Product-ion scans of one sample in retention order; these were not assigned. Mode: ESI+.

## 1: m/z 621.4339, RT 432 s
621.4345 9999
619.4236 2250
565.3736 431
209.0772 318
313.1604 285
123.0412 265
137.0561 227
195.1002 154
197.0771 147
237.1111 143
329.1581 140
179.0685 136
193.0849 134
181.0816 133
325.1602 131
566.3769 131
323.1422 125
265.1066 111
121.0629 107
177.0871 106
341.1550 103
235.1272 102

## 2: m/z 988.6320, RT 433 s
988.6320 9999
986.6161 953
932.5666 138
933.5740 70
181.0822 65
621.4369 59
123.0410 58

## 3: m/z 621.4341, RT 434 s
621.4333 9999
619.4236 3086
123.0417 438
137.0576 419
565.3752 388
313.1628 299
329.1548 251
209.0787 223
351.1843 220
563.3659 211
341.1590 194
269.1331 182
311.1506 174
323.1499 171
197.0776 163
179.0681 161
211.0910 161
271.1156 148
267.1226 147
293.1404 146
251.1278 145
379.1720 144

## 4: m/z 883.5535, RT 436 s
883.5526 9999
881.5394 963
827.4924 172
881.6222 158
123.0426 155
828.4891 124
137.0562 90
825.4760 70
197.0791 70
425.2142 69
341.1572 65
193.0831 63
277.1387 61
237.1126 60
453.2178 60
255.1170 56
323.1501 56
431.1848 55
121.0612 53
209.0765 52
179.0683 51
267.1192 50

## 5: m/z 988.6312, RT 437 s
988.6317 9999
986.6157 3225
932.5665 126
933.5710 92
930.5554 69

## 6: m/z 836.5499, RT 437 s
836.5504 9999
688.4039 2202
734.4792 1222
689.4077 1088
586.3355 918
484.2652 759
512.2648 643
394.2014 482
735.4842 469
486.2833 430
587.3389 430
632.3504 393
762.4768 383
123.0404 379
660.4089 352
238.1067 348
614.3367 343
632.4194 330
558.3420 294
438.1895 267
410.1968 266
468.2814 256

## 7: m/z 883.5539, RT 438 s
883.5534 9999
881.5409 678
881.6305 458
827.4906 240
209.0791 226
123.0426 195
195.0976 154
181.0830 131
443.2250 122
485.2122 107
828.4870 107
267.1201 100
137.0570 98
415.1913 96
237.1088 93
221.1157 91
295.1513 88
395.1693 86
179.0669 83
255.1195 80
125.0209 79
425.2031 78

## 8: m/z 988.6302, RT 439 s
988.6305 9999
986.6137 2425
932.5669 197
933.5698 111
221.1126 101
930.5468 94
137.0573 88
181.0841 85
195.0976 85
197.0790 77
407.2389 75
123.0391 75
237.1091 72
193.0842 69
527.2430 67
253.1041 66
211.0935 64
209.0754 63
283.1155 63
493.2166 61
499.2152 59
295.1544 58

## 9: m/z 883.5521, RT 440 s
883.5518 9999
881.5373 939
487.2332 734
561.3030 584
881.6282 557
123.0410 495
459.2379 494
295.1488 401
385.1650 366
431.1698 361
505.2441 335
421.1104 311
255.1185 273
329.1035 266
267.1203 260
375.1078 254
251.1267 253
181.0867 242
137.0560 235
827.4830 232
635.3753 231
485.2156 230

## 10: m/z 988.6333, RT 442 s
988.6343 9999
986.6227 1943
181.0860 428
223.0944 424
197.0812 406
209.0832 406
123.0431 380
499.2544 335
255.1257 324
253.1096 316
269.1347 282
283.1177 269
271.1176 258
253.1411 254
427.2246 254
907.5621 249
237.1069 247
425.2173 247
407.2429 240
415.1909 238
211.0917 234
297.1299 229

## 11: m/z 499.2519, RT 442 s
123.0413 9999
181.0849 6572
195.0997 5248
137.0563 5058
237.1090 4765
209.0804 4013
251.1264 3816
121.0628 3693
255.1193 3537
223.0941 3235
367.1759 2793
179.0681 2690
497.2779 2622
309.1720 2405
295.1523 2379
293.1369 2275
177.0877 2206
197.0769 2119
235.1303 2015
239.0923 1964
499.2527 1946
251.0877 1911

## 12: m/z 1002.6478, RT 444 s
1000.6321 9999
1002.6486 9320
123.0423 236
209.0790 230
946.5811 226
944.5795 200

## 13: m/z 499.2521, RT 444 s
123.0411 9999
181.0839 6899
237.1101 5756
195.0995 4724
255.1219 4179
193.0831 3825
235.1275 3437
253.1045 3320
251.1239 3200
179.0682 3012
499.2530 2966
295.1530 2768
221.1149 2673
197.0760 2578
209.0773 2571
137.0582 2500
283.1148 2381
165.0512 2318
177.0877 2287
223.0935 2272
267.1226 2051
311.1462 2003

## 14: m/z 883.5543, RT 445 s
883.5539 9999
827.4863 182
137.0556 143
459.2376 129
881.5345 124
828.5000 110
385.1700 101
561.3037 92
487.2314 84
255.1216 82
197.0780 76
123.0432 71
195.0965 70
237.1116 67
329.1009 66
211.0948 60
533.3086 59
381.1891 56
413.1589 56
369.1831 56
281.1370 53
635.3781 51

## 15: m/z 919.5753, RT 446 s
919.5766 9999
863.5124 248
864.5153 79

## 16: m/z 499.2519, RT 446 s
123.0417 9999
195.1001 8344
181.0825 7734
237.1095 7529
137.0578 5698
255.1230 5190
209.0779 4929
235.1307 4929
179.0685 4809
251.1270 4594
193.0832 4235
295.1536 3662
499.2526 3586
277.1402 3413
197.0793 3098
177.0877 2783
367.1725 2783
223.0954 2644
239.1284 2546
497.4238 2470
165.0502 2427
211.0959 2394

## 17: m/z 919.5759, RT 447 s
919.5754 9999
863.5114 235
864.5158 123

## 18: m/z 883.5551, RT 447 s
883.5544 9999
827.4913 202
881.5360 202
123.0412 145
181.0806 103
828.5016 102
223.0955 96
137.0564 86
197.0730 76
195.0959 73
209.0813 60
237.1112 60
253.1037 60
325.1688 56
439.2266 55
323.1483 55
255.1185 54
409.2166 54
251.1225 52
267.1206 51
281.1343 51

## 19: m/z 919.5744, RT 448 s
919.5737 9999
863.5121 202
864.5117 107

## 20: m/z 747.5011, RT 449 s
747.5007 9999
745.4858 1415
691.4366 273
123.0404 208
255.1228 165
137.0566 142
692.4439 141
387.1991 126
181.0833 111
209.0797 111
195.0995 106
237.1085 99
403.1989 98
329.1519 98
193.0833 89
211.0931 84
267.1155 79
253.1431 79
197.0771 71
385.1823 70
383.1643 66
223.0949 65

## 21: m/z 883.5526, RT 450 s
883.5540 9999
123.0413 1014
207.1039 787
223.0935 657
425.2140 642
181.0773 624
251.1237 599
881.5310 595
210.0845 552
285.1321 545
255.1179 527
295.1489 523
393.2246 512
279.1203 509
311.1428 505
403.2088 502
267.1190 498
455.2137 487
253.1400 473
499.2365 465
443.2274 458
329.1568 440

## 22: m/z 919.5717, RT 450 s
919.5716 9999
863.5112 229
864.5164 104
266.1492 59

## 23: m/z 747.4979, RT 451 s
747.4980 9999
745.4810 1180
691.4363 366
123.0409 267
255.1183 191
137.0561 130
237.1096 130
181.0828 129
197.0786 117
387.1976 117
267.1176 116
692.4360 116
385.1833 111
443.2216 110
195.0976 104
329.1593 94
223.0907 91
693.4465 84
617.3650 82
211.0924 80
311.1417 80
221.1142 74

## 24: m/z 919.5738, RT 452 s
919.5730 9999
863.5120 223
123.0412 88
209.0781 88
195.0990 84
253.1038 74
864.5107 71
311.1448 66
137.0566 59
255.1199 57
443.2209 55
211.0924 53

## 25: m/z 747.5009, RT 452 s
747.4996 9999
745.4850 965
691.4415 319
123.0407 206
255.1190 166
385.1819 124
387.2001 112
692.4341 106
693.4546 103
329.1595 99
237.1087 98
195.0967 98
279.1535 97
137.0575 97
253.1420 97
251.1239 95
209.0780 95
181.0824 93
311.1512 84
223.0924 83
221.1173 73
197.0800 71

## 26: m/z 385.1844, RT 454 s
255.1198 9999
123.0418 6581
181.0844 5327
183.0630 5209
179.1035 2676
137.0563 2297
209.0763 2237
197.0787 2033
163.0704 1996
138.0643 1837
195.1044 1761
223.0935 1482
225.0717 1459
237.1109 1459
253.1067 1406
311.1511 1368
121.0619 1352
139.0712 1247
383.1736 1232
385.1877 1202
179.0656 1126
383.2075 1043

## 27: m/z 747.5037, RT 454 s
747.5024 9999
745.4888 976
123.0423 331
691.4404 303
255.1219 275
693.4503 243
385.1843 229
387.2007 223
137.0567 218
181.0829 216
197.0786 207
329.1591 190
195.0980 189
223.0947 187
209.0789 183
237.1117 172
694.4558 165
253.1064 140
295.1523 139
369.1902 139
692.4427 134
443.2289 134

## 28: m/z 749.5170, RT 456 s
749.5157 9999
747.4997 2824
693.4535 382
123.0405 192
209.0781 159
691.4432 144
137.0561 143
746.4927 139
255.1204 131
181.0833 128
694.4545 116
329.1555 115
197.0790 93
385.1838 93
237.1091 90
163.0721 89
223.0959 83
195.0990 83
179.1047 81
193.0822 79
395.2071 72
692.4305 72

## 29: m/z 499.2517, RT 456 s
123.0418 9999
237.1095 9447
181.0832 7553
195.0978 6293
193.0838 6069
255.1213 5512
223.0962 5429
197.0776 5029
137.0566 4030
253.1044 3791
309.1694 3564
251.1266 3391
179.0683 3337
267.1211 3303
209.0820 3271
183.0620 3217
295.1519 3034
235.1294 2990
497.2671 2925
179.1041 2861
239.1285 2427
367.1704 2427

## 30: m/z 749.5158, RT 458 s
749.5159 9999
747.4990 1329
693.4588 366
123.0416 195
255.1188 147
329.1552 124
181.0838 120
137.0557 103
619.3806 102
209.0801 95
385.1794 91
694.4685 83
193.0806 76
351.1698 73
195.0981 67
415.1936 66
399.2036 66
251.1230 64
253.1034 64
253.1405 60
279.1219 60
323.1452 60

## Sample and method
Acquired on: impact HD
Sample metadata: run type: blank; method: LC-MS/MS, Bruker impact HD
Project: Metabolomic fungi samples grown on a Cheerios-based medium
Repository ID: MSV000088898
